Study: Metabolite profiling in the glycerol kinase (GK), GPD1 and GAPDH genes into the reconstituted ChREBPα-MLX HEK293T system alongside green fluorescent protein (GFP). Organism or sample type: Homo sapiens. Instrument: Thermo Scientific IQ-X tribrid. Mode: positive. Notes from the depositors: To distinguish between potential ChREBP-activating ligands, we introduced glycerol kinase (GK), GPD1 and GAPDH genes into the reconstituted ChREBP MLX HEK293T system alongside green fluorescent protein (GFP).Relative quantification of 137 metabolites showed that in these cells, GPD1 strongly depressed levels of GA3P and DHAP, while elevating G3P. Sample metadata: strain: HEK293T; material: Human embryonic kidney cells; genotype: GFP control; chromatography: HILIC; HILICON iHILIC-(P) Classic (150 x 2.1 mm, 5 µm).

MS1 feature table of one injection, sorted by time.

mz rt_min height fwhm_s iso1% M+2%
240.160 9.37 4.5e4 17 - -
310.097 9.37 4.4e4 9 - -
163.054 9.37 4.1e4 25 - -
334.082 9.37 3.9e4 11 - -
996.308 9.37 3.9e4 12 - -
996.207 9.37 3.7e4 14 116 -
985.706 9.37 3.7e4 11 - -
712.082 9.37 3.6e4 6 - -
319.114 9.40 2.9e5 6 - -
327.597 9.40 1.4e5 11 24 -
104.102 9.40 1.3e5 18 - -
481.107 9.40 1.1e5 8 - -
906.191 9.40 1.0e5 13 - -
195.977 9.40 9.8e4 6 - -
750.070 9.40 5.9e4 11 - -
192.033 9.40 5.6e4 14 - -
781.011 9.40 5.6e4 8 - -
97.991 9.42 1.5e5 6 - -
654.187 9.45 1.5e5 11 - -
165.051 9.45 5.5e4 12 - -
772.040 9.45 4.4e4 6 - -
547.000 9.47 4.1e5 9 22 14
586.977 9.47 2.7e5 8 - -
309.166 9.47 2.3e5 12 - -
139.018 9.47 1.5e5 11 - -
141.051 9.47 1.1e5 11 - -
124.041 9.47 9.4e4 11 - -
105.114 9.47 9.2e4 11 - -
592.970 9.47 9.2e4 6 46 -
100.024 9.47 7.5e4 12 - -
127.000 9.47 7.2e4 11 - -
633.996 9.47 5.8e4 6 - -
132.492 9.47 4.5e4 9 - -
291.156 9.47 4.3e4 12 - -
148.036 9.47 3.4e4 11 - -
172.061 9.50 2.7e5 6 - -
545.956 9.50 2.6e5 11 13 -
627.950 9.50 2.1e5 12 24 18
567.929 9.50 1.4e5 11 35 31
551.955 9.50 1.1e5 12 17 -
82.014 9.50 1.0e5 9 - -
589.010 9.50 8.7e4 9 - -
127.003 9.50 6.4e4 9 - -
547.982 9.50 5.1e4 8 - -
132.495 9.50 3.8e4 8 - -
105.104 9.52 3.8e5 8 - -
428.037 9.52 3.4e5 12 - -
105.114 9.52 2.3e5 6 - -
323.091 9.52 1.2e5 11 - -
134.045 9.52 1.0e5 8 - -
264.054 9.52 1.0e5 11 - -
304.025 9.52 1.0e5 6 - -
333.059 9.52 8.6e4 6 - -
812.095 9.52 7.9e4 6 - -
103.828 9.52 7.1e4 6 - -
192.050 9.52 7.0e4 8 - -
104.388 9.52 5.4e4 8 - -
360.140 9.52 5.1e4 8 - -
163.133 9.52 4.6e4 12 - -
715.966 9.52 4.4e4 8 - -
347.168 9.52 3.5e4 6 - -
327.080 9.60 5.3e5 6 - -
258.110 9.60 4.2e5 20 - -
104.103 9.60 3.9e5 8 - -
262.051 9.60 2.9e5 22 - -
250.051 9.60 2.7e5 6 - -
287.088 9.60 2.6e5 11 - -
247.094 9.60 1.8e5 37 - -
340.081 9.60 1.6e5 6 - -
292.010 9.60 1.3e5 8 - -
420.162 9.60 1.2e5 6 - -
349.118 9.60 1.1e5 37 - -
830.592 9.60 1.0e5 6 - -
352.093 9.60 1.0e5 6 - -
226.180 9.60 9.5e4 6 - -
269.077 9.60 9.3e4 9 - -
296.499 9.60 8.6e4 6 - -
905.916 9.60 8.2e4 9 - -
273.999 9.60 7.9e4 8 - -
260.186 9.60 7.6e4 12 - -
266.056 9.60 7.4e4 6 - -
334.036 9.60 7.4e4 6 - -
229.097 9.60 6.2e4 12 - -
396.141 9.60 6.0e4 6 - -
250.082 9.60 5.8e4 6 - -
187.001 9.60 5.7e4 8 - -
383.218 9.60 5.5e4 12 - -
142.086 9.60 5.3e4 6 - -
143.082 9.60 5.1e4 8 - -
269.108 9.60 4.9e4 14 - -
241.082 9.60 4.5e4 8 - -
239.149 9.60 4.0e4 25 - -
139.087 9.60 3.9e4 14 - -
97.040 9.60 3.9e4 11 - -
372.320 9.60 3.8e4 12 - -
209.173 9.60 3.7e4 192 - -
170.081 9.60 3.4e4 19 - -
429.040 9.60 3.4e4 18 - -
744.084 9.63 6.2e5 6 27 6
90.091 9.63 5.0e5 22 - -
213.099 9.63 4.1e5 70 - -
194.085 9.63 4.0e5 22 - -
214.091 9.63 2.3e5 20 - -
248.077 9.63 9.9e4 12 - -
115.123 9.63 9.5e4 26 - -
337.053 9.63 7.2e4 6 - -
127.050 9.63 4.5e4 8 - -
627.941 9.65 8.1e4 8 - -
202.997 9.65 4.6e4 8 - -
134.045 9.68 1.3e5 9 - -
329.039 9.68 3.5e4 8 - -
348.071 9.71 3.5e5 23 10 -
98.071 9.71 2.5e5 6 - -
645.132 9.71 2.0e5 8 26 16
291.083 9.71 1.7e5 9 - -
561.923 9.71 8.2e4 25 - -
288.067 9.71 6.6e4 11 - -
154.990 9.71 5.5e4 12 - -
85.076 9.71 5.1e4 16 - -
426.008 9.71 5.0e4 6 - -
113.964 9.71 4.5e4 11 - -
441.982 9.71 4.2e4 8 - -
323.070 9.71 3.9e4 6 - -
218.139 9.71 3.6e4 16 - -
444.032 9.73 5.8e5 8 10 -
590.090 9.73 2.8e5 6 17 -
230.104 9.73 1.5e5 88 - -
306.077 9.73 1.5e5 14 - -
150.055 9.73 9.1e4 170 - -
228.113 9.73 8.7e4 85 - -
174.887 9.73 7.1e4 8 - -
112.051 9.73 6.9e4 16 - -
158.913 9.73 4.5e4 8 - -
212.107 9.73 3.6e4 19 - -
259.093 9.76 3.5e5 8 - -
320.110 9.76 5.2e4 9 - -
162.113 9.78 2.8e5 14 - -
204.123 9.78 8.8e4 11 - -
146.118 9.78 6.0e4 22 - -
290.147 9.81 2.2e5 6 - -
266.056 9.81 8.5e4 23 - -
114.068 9.81 6.1e4 16 - -
262.140 9.81 5.3e4 8 - -
408.144 9.81 4.2e4 8 - -
89.071 9.81 4.2e4 14 - -
125.107 9.81 3.7e4 310 - -
346.048 9.81 3.6e4 19 - -
315.060 9.81 3.6e4 6 - -
156.077 9.83 2.2e5 14 8 -
301.044 9.83 1.6e5 8 - -
309.166 9.83 1.1e5 11 - -
285.070 9.83 6.9e4 6 - -
287.028 9.86 1.7e5 8 - -
231.062 9.86 8.5e4 8 - -
823.263 9.86 7.6e4 9 - -
824.265 9.86 6.6e4 9 - -
271.054 9.86 4.5e4 6 - -
706.371 9.89 6.6e5 8 - -
617.825 9.89 6.5e5 9 55 -
705.941 9.89 5.9e5 9 10 -
618.201 9.89 5.3e5 11 - -
250.051 9.89 4.1e5 19 7 -
706.514 9.89 3.6e5 9 - -
705.798 9.89 3.3e5 8 32 -
651.116 9.89 3.0e5 8 24 20
823.597 9.89 2.9e5 9 56 -
823.430 9.89 2.3e5 11 117 -
706.657 9.89 2.0e5 11 - -
823.931 9.89 1.9e5 9 - -
618.451 9.89 1.9e5 9 - -
635.142 9.89 1.6e5 8 - -
617.699 9.89 1.5e5 11 22 -
399.145 9.89 1.4e5 11 - -
618.577 9.89 9.5e4 11 - -
987.913 9.89 8.7e4 6 - -
355.020 9.89 7.4e4 6 - -
421.175 9.89 5.7e4 14 - -
140.082 9.89 5.3e4 26 - -
153.289 9.89 5.1e4 6 - -
153.293 9.89 4.2e4 6 - -
304.162 9.89 4.0e4 6 - -
327.087 9.89 3.7e4 6 - -
98.071 9.91 1.7e5 8 - -
988.315 9.91 1.0e5 9 - -
988.114 9.91 9.9e4 9 - -
988.515 9.91 6.8e4 11 - -
988.716 9.91 5.7e4 6 - -
258.151 9.94 1.0e5 11 32 -
131.118 9.94 7.2e4 20 - -
948.461 9.94 6.0e4 6 73 -
249.650 9.94 3.5e4 8 - -
746.100 9.96 5.0e5 6 27 -
144.048 9.96 4.0e5 17 6 4
100.112 9.96 3.4e5 20 7 -
394.129 9.96 1.6e5 9 - -
248.077 9.96 9.0e4 8 - -
163.098 9.96 7.4e4 22 - -
139.098 9.96 6.3e4 22 - -
948.712 9.96 5.8e4 9 - -
283.123 9.96 4.7e4 31 - -
